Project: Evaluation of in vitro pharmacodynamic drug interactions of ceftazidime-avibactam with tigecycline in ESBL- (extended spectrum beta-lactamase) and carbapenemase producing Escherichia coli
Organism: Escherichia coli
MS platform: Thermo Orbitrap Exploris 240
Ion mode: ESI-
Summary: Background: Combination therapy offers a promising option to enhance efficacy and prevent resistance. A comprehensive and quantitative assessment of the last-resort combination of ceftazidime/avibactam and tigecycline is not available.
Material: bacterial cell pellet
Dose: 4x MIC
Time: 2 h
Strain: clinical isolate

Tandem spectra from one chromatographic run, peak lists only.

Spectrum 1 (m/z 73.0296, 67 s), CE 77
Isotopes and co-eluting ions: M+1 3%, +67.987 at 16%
73.030 : 100

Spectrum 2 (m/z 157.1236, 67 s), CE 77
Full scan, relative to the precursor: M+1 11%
157.090 : 1,
157.124 : 100

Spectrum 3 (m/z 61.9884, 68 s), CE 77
45.994 : 9,
61.988 : 100

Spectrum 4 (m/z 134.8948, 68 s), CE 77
99.926 : 12,
134.895 : 100

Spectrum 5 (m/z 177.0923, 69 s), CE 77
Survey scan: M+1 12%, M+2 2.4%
42.886 : 15,
46.421 : 17,
58.226 : 16,
63.256 : 15,
105.974 : 17,
115.297 : 17,
131.540 : 17,
136.178 : 18,
164.543 : 15,
177.093 : 100

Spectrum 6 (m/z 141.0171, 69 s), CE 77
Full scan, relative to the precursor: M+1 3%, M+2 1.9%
59.014 : 100,
61.998 : 3,
64.548 : 2,
81.751 : 2,
89.753 : 2,
96.611 : 2,
117.796 : 2

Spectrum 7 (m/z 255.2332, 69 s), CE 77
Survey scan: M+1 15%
255.233 : 100,
255.303 : 1

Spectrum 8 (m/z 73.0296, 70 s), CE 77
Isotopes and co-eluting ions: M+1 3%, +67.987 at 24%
73.030 : 100

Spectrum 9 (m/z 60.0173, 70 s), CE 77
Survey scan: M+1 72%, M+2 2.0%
59.986 : 1,
60.017 : 100

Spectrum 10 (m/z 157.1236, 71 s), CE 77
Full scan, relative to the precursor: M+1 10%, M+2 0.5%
59.014 : 2,
157.124 : 100

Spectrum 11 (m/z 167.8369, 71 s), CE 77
40.004 : 5,
42.812 : 4,
46.301 : 5,
69.511 : 6,
132.868 : 100,
167.837 : 15

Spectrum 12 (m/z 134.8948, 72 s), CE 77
99.926 : 13,
109.092 : 1,
134.895 : 100

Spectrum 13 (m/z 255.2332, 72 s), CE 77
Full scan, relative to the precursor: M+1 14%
157.124 : 1,
255.233 : 100

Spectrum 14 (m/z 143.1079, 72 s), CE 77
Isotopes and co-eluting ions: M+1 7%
106.188 : 2,
143.108 : 100

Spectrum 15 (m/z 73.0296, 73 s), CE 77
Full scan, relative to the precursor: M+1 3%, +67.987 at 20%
73.030 : 100

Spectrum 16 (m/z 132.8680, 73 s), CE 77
65.015 : 16,
97.931 : 4,
106.041 : 6,
132.868 : 100

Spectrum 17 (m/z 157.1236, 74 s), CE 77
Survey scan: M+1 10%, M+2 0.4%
59.014 : 1,
157.124 : 100

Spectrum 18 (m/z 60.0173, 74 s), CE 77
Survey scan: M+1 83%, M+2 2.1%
59.985 : 1,
60.017 : 100

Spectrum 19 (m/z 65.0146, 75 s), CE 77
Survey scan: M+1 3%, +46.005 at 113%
64.007 : 4,
65.015 : 100

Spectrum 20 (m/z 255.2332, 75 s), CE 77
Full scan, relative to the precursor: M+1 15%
157.124 : 1,
255.233 : 100

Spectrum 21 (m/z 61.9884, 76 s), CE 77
45.994 : 7,
61.988 : 100

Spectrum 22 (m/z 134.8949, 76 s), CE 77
46.977 : 1,
49.009 : 1,
57.080 : 1,
99.926 : 13,
134.895 : 100

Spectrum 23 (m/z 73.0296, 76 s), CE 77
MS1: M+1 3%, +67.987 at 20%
72.994 : 1,
73.030 : 100,
73.064 : 1

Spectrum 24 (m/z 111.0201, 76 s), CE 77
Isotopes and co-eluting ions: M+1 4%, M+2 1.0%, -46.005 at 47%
41.999 : 100,
111.020 : 60

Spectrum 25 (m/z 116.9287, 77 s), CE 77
90.010 : 3,
99.926 : 39,
116.929 : 100

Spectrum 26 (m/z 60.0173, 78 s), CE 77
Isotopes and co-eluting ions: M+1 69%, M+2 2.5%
59.985 : 1,
60.017 : 100

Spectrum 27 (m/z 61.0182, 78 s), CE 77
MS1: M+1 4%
60.993 : 1,
61.018 : 100

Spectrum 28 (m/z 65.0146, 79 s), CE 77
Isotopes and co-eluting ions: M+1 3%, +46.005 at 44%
64.007 : 3,
65.015 : 100

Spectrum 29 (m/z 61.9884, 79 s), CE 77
45.994 : 7,
61.988 : 100

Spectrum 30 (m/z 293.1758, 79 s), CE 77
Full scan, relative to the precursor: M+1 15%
71.014 : 4,
79.957 : 7,
96.960 : 22,
136.089 : 9,
192.116 : 16,
193.160 : 27,
220.147 : 52,
221.155 : 100,
236.076 : 3,
236.106 : 58,
249.186 : 8,
274.882 : 8,
293.178 : 20

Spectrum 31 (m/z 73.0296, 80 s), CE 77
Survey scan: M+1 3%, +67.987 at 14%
72.993 : 2,
73.030 : 100

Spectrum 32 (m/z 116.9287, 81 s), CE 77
90.010 : 2,
99.926 : 34,
116.929 : 100

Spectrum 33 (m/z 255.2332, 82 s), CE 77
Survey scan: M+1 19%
255.233 : 100

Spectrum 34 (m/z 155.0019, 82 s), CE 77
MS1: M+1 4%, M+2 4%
59.014 : 100

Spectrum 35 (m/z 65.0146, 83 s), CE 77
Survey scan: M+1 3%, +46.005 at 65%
64.007 : 2,
65.015 : 100

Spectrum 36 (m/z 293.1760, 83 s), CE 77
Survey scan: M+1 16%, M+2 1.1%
71.014 : 6,
96.960 : 3,
136.090 : 3,
192.116 : 8,
193.160 : 10,
220.147 : 50,
221.155 : 100,
236.106 : 67,
249.187 : 3,
293.177 : 6

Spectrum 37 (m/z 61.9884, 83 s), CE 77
45.994 : 8,
61.988 : 100

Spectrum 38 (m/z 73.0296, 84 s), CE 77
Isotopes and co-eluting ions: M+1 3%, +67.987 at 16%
65.899 : 1,
73.030 : 100

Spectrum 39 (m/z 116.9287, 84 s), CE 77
90.010 : 4,
99.926 : 34,
116.929 : 100

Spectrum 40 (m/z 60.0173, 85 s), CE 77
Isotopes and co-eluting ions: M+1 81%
59.985 : 2,
60.017 : 100

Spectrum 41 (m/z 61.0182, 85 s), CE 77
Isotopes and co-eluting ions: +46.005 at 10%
60.993 : 1,
61.018 : 100

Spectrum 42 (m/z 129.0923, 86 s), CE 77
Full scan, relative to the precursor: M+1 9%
73.029 : 2,
129.092 : 100

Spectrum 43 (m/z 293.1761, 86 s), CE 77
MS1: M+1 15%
71.014 : 6,
192.116 : 5,
220.147 : 49,
221.155 : 100,
236.106 : 68,
293.177 : 3

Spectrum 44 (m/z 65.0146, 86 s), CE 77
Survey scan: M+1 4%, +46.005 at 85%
64.007 : 3,
65.015 : 100

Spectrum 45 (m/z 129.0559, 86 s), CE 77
98.940 : 13,
129.056 : 100

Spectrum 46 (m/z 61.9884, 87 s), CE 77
45.994 : 7,
61.988 : 100

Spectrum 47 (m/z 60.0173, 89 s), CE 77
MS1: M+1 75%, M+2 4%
59.985 : 2,
60.017 : 100

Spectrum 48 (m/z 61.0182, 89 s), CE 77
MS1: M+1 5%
60.993 : 1,
61.018 : 100

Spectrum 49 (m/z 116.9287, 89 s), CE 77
73.030 : 1,
90.010 : 4,
90.017 : 1,
99.926 : 38,
116.929 : 100

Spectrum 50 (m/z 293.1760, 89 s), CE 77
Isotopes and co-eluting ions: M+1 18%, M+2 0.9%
71.014 : 6,
96.960 : 4,
192.116 : 6,
220.147 : 49,
221.155 : 100,
236.106 : 68,
293.179 : 5

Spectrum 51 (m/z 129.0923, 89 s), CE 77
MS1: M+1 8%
129.057 : 3,
129.092 : 100,
129.118 : 1

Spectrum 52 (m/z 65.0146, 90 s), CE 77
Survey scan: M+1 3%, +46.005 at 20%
64.007 : 4,
65.015 : 100

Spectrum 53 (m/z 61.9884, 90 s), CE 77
45.994 : 6,
61.989 : 100

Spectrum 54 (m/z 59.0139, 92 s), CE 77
59.014 : 100

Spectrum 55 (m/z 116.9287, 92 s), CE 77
65.015 : 1,
90.010 : 7,
99.926 : 38,
116.928 : 100

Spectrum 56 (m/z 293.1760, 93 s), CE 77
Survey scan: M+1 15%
71.014 : 6,
79.958 : 2,
96.960 : 6,
148.053 : 2,
192.116 : 7,
218.095 : 3,
220.147 : 54,
221.155 : 100,
236.106 : 53,
293.179 : 6

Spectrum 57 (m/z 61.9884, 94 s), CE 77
45.994 : 7,
61.988 : 100

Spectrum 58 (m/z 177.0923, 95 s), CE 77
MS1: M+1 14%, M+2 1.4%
173.573 : 5,
177.092 : 100

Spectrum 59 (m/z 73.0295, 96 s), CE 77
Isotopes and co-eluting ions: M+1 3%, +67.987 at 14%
73.030 : 100

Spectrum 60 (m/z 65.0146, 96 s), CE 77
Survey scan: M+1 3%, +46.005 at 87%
51.940 : 1,
65.015 : 100

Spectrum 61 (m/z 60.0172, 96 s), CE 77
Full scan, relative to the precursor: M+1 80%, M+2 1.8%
59.014 : 1,
59.985 : 2,
60.017 : 100

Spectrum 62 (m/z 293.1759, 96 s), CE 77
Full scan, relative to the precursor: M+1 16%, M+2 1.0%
71.014 : 5,
96.960 : 3,
192.116 : 6,
193.161 : 4,
205.124 : 2,
220.147 : 50,
221.155 : 100,
236.075 : 3,
236.106 : 66,
293.179 : 4

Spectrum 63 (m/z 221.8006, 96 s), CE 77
51.928 : 3,
123.902 : 100,
221.801 : 9
